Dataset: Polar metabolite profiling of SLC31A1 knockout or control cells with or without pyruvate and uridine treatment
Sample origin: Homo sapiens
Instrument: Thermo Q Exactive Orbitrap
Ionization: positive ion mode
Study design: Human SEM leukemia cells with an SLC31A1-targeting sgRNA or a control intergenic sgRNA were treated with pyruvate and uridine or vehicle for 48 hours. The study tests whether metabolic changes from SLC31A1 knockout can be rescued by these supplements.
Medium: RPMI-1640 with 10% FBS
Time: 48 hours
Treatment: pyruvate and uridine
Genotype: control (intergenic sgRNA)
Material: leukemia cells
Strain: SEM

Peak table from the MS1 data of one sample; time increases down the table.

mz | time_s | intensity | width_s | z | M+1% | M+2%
315.081 | 445 | 4.6e4 | 12 | - | - | -
313.102 | 445 | 4.2e4 | 8 | - | - | -
206.102 | 447 | 3.1e5 | 21 | - | - | -
170.129 | 447 | 2.1e5 | 29 | - | - | -
208.045 | 447 | 2.0e5 | 67 | - | - | -
246.001 | 447 | 7.3e4 | 32 | - | - | -
123.040 | 448 | 1.3e5 | 36 | - | - | -
120.070 | 448 | 6.8e4 | 33 | - | - | -
180.087 | 448 | 5.1e4 | 18 | - | - | -
170.117 | 448 | 4.6e4 | 24 | - | - | -
118.123 | 450 | 1.4e5 | 48 | - | - | -
89.034 | 450 | 1.2e5 | 17 | - | - | -
286.054 | 450 | 7.5e4 | 33 | - | - | -
291.118 | 450 | 3.9e4 | 11 | - | - | -
236.014 | 451 | 1.1e5 | 26 | - | - | -
401.067 | 451 | 5.6e4 | 23 | - | - | -
452.320 | 451 | 5.3e4 | 36 | - | - | -
347.058 | 451 | 5.2e4 | 24 | - | - | -
215.074 | 451 | 4.9e4 | 24 | - | - | -
332.096 | 451 | 3.4e4 | 14 | - | - | -
177.160 | 453 | 6.8e4 | 43 | - | - | -
295.112 | 453 | 3.9e4 | 12 | - | - | -
164.067 | 454 | 1.8e5 | 42 | - | - | -
206.066 | 454 | 1.6e5 | 65 | - | - | -
307.065 | 454 | 1.6e5 | 65 | - | - | -
385.072 | 454 | 8.5e4 | 72 | - | - | -
512.160 | 454 | 5.3e4 | 30 | - | - | -
482.149 | 454 | 4.6e4 | 30 | - | - | -
331.064 | 456 | 4.7e4 | 12 | - | - | -
160.097 | 456 | 3.9e4 | 20 | - | - | -
230.113 | 457 | 3.7e5 | 21 | - | - | -
319.112 | 457 | 9.3e4 | 30 | - | - | -
277.089 | 457 | 8.5e4 | 30 | - | - | -
246.108 | 457 | 6.0e4 | 20 | - | - | -
221.085 | 457 | 5.7e4 | 15 | - | - | -
144.102 | 457 | 5.6e4 | 14 | - | - | -
680.472 | 457 | 5.4e4 | 26 | - | - | -
79.029 | 457 | 4.6e4 | 24 | - | - | -
195.037 | 457 | 4.5e4 | 9 | - | - | -
198.149 | 457 | 3.9e4 | 9 | - | - | -
257.065 | 457 | 3.8e4 | 17 | - | - | -
246.097 | 459 | 2.6e5 | 26 | - | - | -
318.128 | 459 | 1.1e5 | 20 | - | - | -
413.067 | 459 | 7.8e4 | 30 | - | - | -
214.180 | 459 | 4.0e4 | 12 | - | - | -
351.042 | 460 | 3.5e5 | 11 | - | - | -
447.111 | 460 | 1.1e5 | 38 | - | - | -
212.055 | 460 | 8.5e4 | 99 | - | - | -
367.015 | 460 | 6.7e4 | 9 | - | - | -
448.117 | 460 | 6.6e4 | 12 | - | - | -
336.128 | 460 | 5.4e4 | 48 | - | - | -
182.045 | 460 | 5.4e4 | 14 | - | - | -
443.078 | 460 | 4.8e4 | 21 | - | - | -
469.094 | 460 | 4.5e4 | 30 | - | - | -
197.056 | 460 | 4.1e4 | 12 | - | - | -
361.074 | 463 | 6.6e4 | 33 | - | - | -
270.118 | 463 | 5.1e4 | 18 | - | - | -
498.144 | 463 | 3.9e4 | 14 | - | - | -
173.092 | 465 | 2.9e5 | 20 | - | - | -
162.076 | 465 | 2.8e5 | 63 | - | - | -
391.086 | 465 | 2.6e5 | 26 | - | - | -
168.077 | 465 | 1.8e5 | 18 | - | - | -
194.117 | 465 | 1.6e5 | 131 | - | - | -
261.108 | 465 | 9.8e4 | 70 | - | - | -
217.070 | 465 | 8.4e4 | 33 | - | - | -
510.144 | 465 | 8.4e4 | 36 | - | - | -
406.096 | 465 | 4.7e4 | 14 | - | - | -
84.064 | 465 | 4.3e4 | 29 | - | - | -
292.083 | 466 | 9.7e4 | 15 | - | - | -
161.165 | 466 | 8.2e4 | 25 | - | - | -
209.003 | 466 | 6.1e4 | 15 | - | - | -
355.063 | 466 | 5.8e4 | 30 | - | - | -
184.181 | 466 | 5.4e4 | 52 | - | - | -
288.107 | 466 | 3.8e4 | 9 | - | - | -
354.082 | 468 | 2.4e5 | 15 | - | - | -
384.112 | 468 | 6.5e4 | 6 | - | - | -
248.124 | 468 | 5.6e4 | 15 | - | - | -
353.086 | 468 | 5.2e4 | 7 | - | - | -
395.052 | 468 | 4.0e4 | 18 | - | - | -
359.038 | 469 | 2.3e5 | 10 | - | - | -
243.097 | 469 | 2.0e5 | 19 | - | - | -
205.191 | 469 | 1.6e5 | 105 | - | - | -
213.123 | 469 | 1.6e5 | 26 | - | - | -
178.035 | 469 | 1.2e5 | 39 | - | - | -
244.129 | 469 | 1.1e5 | 12 | - | - | -
294.117 | 469 | 7.8e4 | 18 | - | - | -
358.041 | 469 | 6.3e4 | 7 | - | - | -
396.111 | 469 | 6.0e4 | 15 | - | - | -
372.090 | 469 | 5.7e4 | 9 | - | - | -
122.070 | 469 | 5.7e4 | 22 | - | - | -
172.060 | 471 | 3.8e5 | 31 | - | - | -
403.096 | 471 | 2.0e5 | 39 | 1 | 31 | -
151.029 | 471 | 1.3e5 | 28 | - | - | -
148.097 | 471 | 1.1e5 | 16 | - | - | -
370.133 | 471 | 1.1e5 | 40 | - | - | -
528.099 | 471 | 7.7e4 | 6 | - | - | -
415.097 | 471 | 7.4e4 | 15 | - | - | -
240.050 | 471 | 7.4e4 | 73 | - | - | -
144.029 | 471 | 6.9e4 | 47 | - | - | -
121.040 | 471 | 6.8e4 | 9 | - | - | -
